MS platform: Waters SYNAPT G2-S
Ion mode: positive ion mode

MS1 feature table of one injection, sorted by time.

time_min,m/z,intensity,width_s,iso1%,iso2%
14.99,588.199,6.5e2,14,-,-
14.99,462.187,5.3e2,7,-,-
14.99,701.306,4.3e2,4,-,-
14.99,517.168,7.1e2,3,-,-
15.02,577.245,6.2e2,7,-,-
15.02,214.251,5.8e2,4,-,-
15.02,485.197,4.4e2,6,-,-
15.04,643.264,7.1e2,5,-,-
15.04,908.240,5.7e2,7,-,-
15.04,307.124,5.0e2,8,-,-
15.04,329.102,4.6e2,10,-,-
15.06,324.145,6.3e2,6,-,-
15.06,745.339,5.4e2,6,-,-
15.06,444.168,4.6e2,9,-,-
15.06,268.297,6.4e2,3,-,-
15.06,319.126,4.6e2,6,-,-
15.06,719.323,4.2e2,2,-,-
15.07,390.162,6.1e2,11,-,-
15.07,326.372,5.8e2,2,-,-
15.07,241.268,4.1e2,3,-,-
15.07,557.218,4.1e2,5,-,-
15.08,588.200,5.4e2,5,-,-
15.08,505.224,5.9e2,2,-,-
15.08,909.247,5.0e2,3,-,-
15.08,435.172,6.5e2,3,-,-
15.08,630.268,5.0e2,7,-,-
15.10,659.232,4.6e2,7,-,-
15.10,400.136,4.1e2,6,-,-
15.10,268.294,4.7e2,5,-,-
15.10,158.949,4.6e2,19,-,-
15.12,391.147,5.1e2,8,-,-
15.15,612.171,7.3e2,20,36,-
15.16,980.269,5.3e2,2,-,-
15.17,346.304,6.9e2,14,-,-
15.17,280.092,4.5e2,4,-,-
15.17,286.306,4.2e2,13,-,-
15.18,186.055,7.7e2,6,-,-
15.18,241.268,5.8e2,12,-,-
15.18,199.105,5.7e2,5,-,-
15.19,324.143,4.2e2,4,-,-
15.21,752.222,7.0e2,9,-,-
15.21,763.208,6.4e2,6,-,-
15.23,417.160,5.9e2,3,-,-
15.23,324.148,4.6e2,5,-,-
15.23,362.359,4.6e2,7,-,-
15.26,111.090,5.0e2,5,-,-
15.32,184.990,4.3e2,7,-,-
15.35,837.220,8.2e2,5,39,-
15.35,226.104,6.1e2,4,-,-
15.35,319.126,5.5e2,6,-,-
15.35,435.174,4.6e2,7,-,-
15.35,326.371,5.4e2,10,-,-
15.41,559.234,6.0e2,7,-,-
15.41,432.174,4.7e2,6,-,-
15.41,762.217,4.2e2,6,-,-
15.42,268.296,4.4e2,9,-,-
15.42,242.921,4.7e2,2,-,-
15.42,362.364,7.7e2,10,-,-
15.42,414.160,5.6e2,8,-,-
15.42,258.273,5.3e2,14,-,-
15.43,422.464,4.6e2,8,-,-
15.43,603.268,4.4e2,10,-,-
15.45,533.235,4.3e2,6,-,-
15.45,395.189,4.3e2,5,-,-
15.48,873.250,6.5e2,4,-,-
15.48,503.101,4.2e2,7,-,-
15.51,306.304,5.7e2,9,-,-
15.53,985.269,8.0e2,5,-,-
15.58,1022.286,4.8e2,4,-,-
15.59,612.172,8.5e2,19,-,-
15.59,912.237,7.3e2,13,-,-
15.59,430.080,4.1e2,14,-,-
15.62,1059.284,7.5e2,4,-,-
15.62,415.149,5.0e2,7,-,-
15.62,186.056,4.5e2,20,-,-
15.64,503.096,5.9e2,10,-,-
15.64,1132.285,7.9e2,7,-,-
15.64,542.555,5.5e2,16,-,-
15.76,537.157,4.3e2,9,-,-
15.77,414.162,6.3e2,17,-,-
15.77,752.220,6.2e2,8,22,-
15.77,1061.289,4.3e2,5,-,-
15.81,415.145,6.7e2,15,-,-
15.84,688.195,5.7e2,15,-,-
15.92,503.104,4.6e2,7,-,-
15.95,762.212,5.1e2,11,-,-
15.97,1134.302,7.2e2,3,38,-
15.97,415.031,4.7e2,4,-,-
15.97,848.760,6.1e2,29,-,-
15.97,850.765,4.8e2,3,-,-
15.97,549.475,4.5e2,8,-,-
15.97,575.494,4.3e2,6,-,-
16.01,796.716,5.1e2,6,-,-
16.01,768.695,4.7e2,8,42,-
16.01,415.027,5.5e2,12,30,-
16.01,808.718,4.7e2,6,-,-
16.04,282.048,6.0e2,14,-,-
16.04,551.490,5.0e2,6,-,-
16.04,796.733,4.8e2,7,-,-
16.07,794.714,6.7e2,5,-,-
16.07,1135.293,7.2e2,9,33,-
16.07,538.149,5.2e2,4,-,-
16.07,794.707,5.2e2,12,-,-
16.07,834.740,4.5e2,16,32,-
16.07,896.759,4.1e2,16,-,-
16.08,820.725,7.0e2,8,46,-
16.08,898.766,6.0e2,4,-,-
16.08,985.266,5.5e2,9,-,-
16.08,430.081,4.9e2,48,-,-
16.08,836.231,8.4e2,6,-,-
16.08,537.478,6.4e2,4,-,-
16.08,1135.275,4.5e2,3,-,-
16.08,782.708,6.4e2,7,44,-
16.08,823.739,5.0e2,4,-,-
16.10,808.727,4.5e2,10,67,-
16.14,810.736,6.4e2,10,-,-
16.14,549.479,4.6e2,15,-,-
16.14,215.253,4.4e2,13,-,-
16.18,874.769,6.0e2,14,-,-
16.20,822.740,7.3e2,20,-,-
16.21,836.752,4.9e2,20,-,-
16.22,796.723,8.2e2,4,-,-
16.22,848.750,6.9e2,13,-,-
16.22,346.127,4.9e2,9,-,-
16.24,876.783,5.7e2,12,56,-
16.24,822.731,5.3e2,12,-,-
16.24,875.773,4.6e2,19,-,-
16.24,523.461,6.9e2,19,35,-
16.24,902.803,5.8e2,5,-,-
16.24,797.725,5.2e2,4,-,-
16.27,522.587,6.2e2,25,-,-
16.27,577.509,4.5e2,22,-,-
16.29,898.775,4.8e2,4,-,-
16.30,551.494,7.2e2,9,-,-
16.30,504.098,4.6e2,12,-,-
16.30,810.741,8.3e2,14,-,-
16.30,900.785,5.6e2,23,-,-
16.30,877.787,4.4e2,15,-,-
16.30,872.755,4.1e2,5,-,-
16.30,850.766,7.5e2,10,-,-
16.30,910.247,6.4e2,10,-,-
16.30,810.733,5.5e2,15,-,-
16.30,408.173,5.2e2,11,-,-
16.30,357.063,4.7e2,14,-,-
16.30,285.329,4.7e2,10,-,-
16.30,796.731,4.6e2,10,-,-
16.30,823.745,4.1e2,8,-,-
16.31,848.751,6.4e2,4,-,-
16.31,849.755,5.6e2,7,-,-
16.31,324.148,4.9e2,2,-,-
16.32,710.194,5.5e2,21,-,-
16.37,307.124,5.3e2,28,-,-
16.37,985.267,5.0e2,9,-,-
16.40,836.761,5.0e2,13,-,-
16.45,1058.293,5.2e2,10,-,-
16.47,551.500,5.5e2,4,-,-
16.47,876.791,5.4e2,12,-,-
16.47,414.162,4.5e2,8,-,-
16.47,688.188,7.0e2,23,-,-
16.47,850.775,6.7e2,5,-,-
16.52,226.103,4.6e2,19,-,-
16.52,332.350,6.4e2,5,-,-
16.52,876.778,5.7e2,23,-,-
16.53,503.099,7.2e2,39,-,-
16.53,539.155,4.5e2,4,-,-
16.54,240.226,5.8e2,7,-,-
16.56,948.270,4.6e2,3,-,-
16.59,688.188,7.9e2,11,-,-
16.59,208.094,5.3e2,18,-,-
16.59,552.624,4.9e2,26,-,-
16.69,376.352,4.1e2,8,-,-
16.70,570.588,6.6e2,17,-,-
16.70,324.144,4.7e2,14,-,-
16.71,710.198,4.6e2,8,-,-
16.71,850.768,4.4e2,8,-,-
16.71,280.091,4.3e2,10,-,-
16.71,985.257,6.9e2,13,-,-
16.71,911.243,5.8e2,12,-,-
16.72,346.305,4.2e2,18,-,-
16.73,824.761,6.5e2,14,-,-
16.79,280.095,4.4e2,11,-,-
16.81,1131.278,5.6e2,8,-,-
16.83,542.557,4.2e2,46,-,-
16.87,149.025,4.9e2,6,-,-
16.87,516.238,4.5e2,4,-,-
16.87,285.329,6.1e2,26,-,-
16.88,911.235,5.8e2,6,-,-
16.89,1058.294,4.6e2,2,-,-
16.89,596.192,4.6e2,12,-,-
16.90,836.234,6.6e2,5,-,-
16.90,762.218,4.8e2,6,-,-
17.05,208.095,4.9e2,3,-,-
17.06,688.186,8.4e2,21,-,-
17.07,332.893,4.4e2,7,-,-
17.07,395.186,4.3e2,37,-,-
17.08,388.386,5.2e2,33,-,-
17.08,911.231,4.2e2,3,-,-
17.12,335.336,7.3e2,15,-,-
17.12,837.215,6.8e2,4,-,-
17.12,503.098,6.6e2,8,-,-
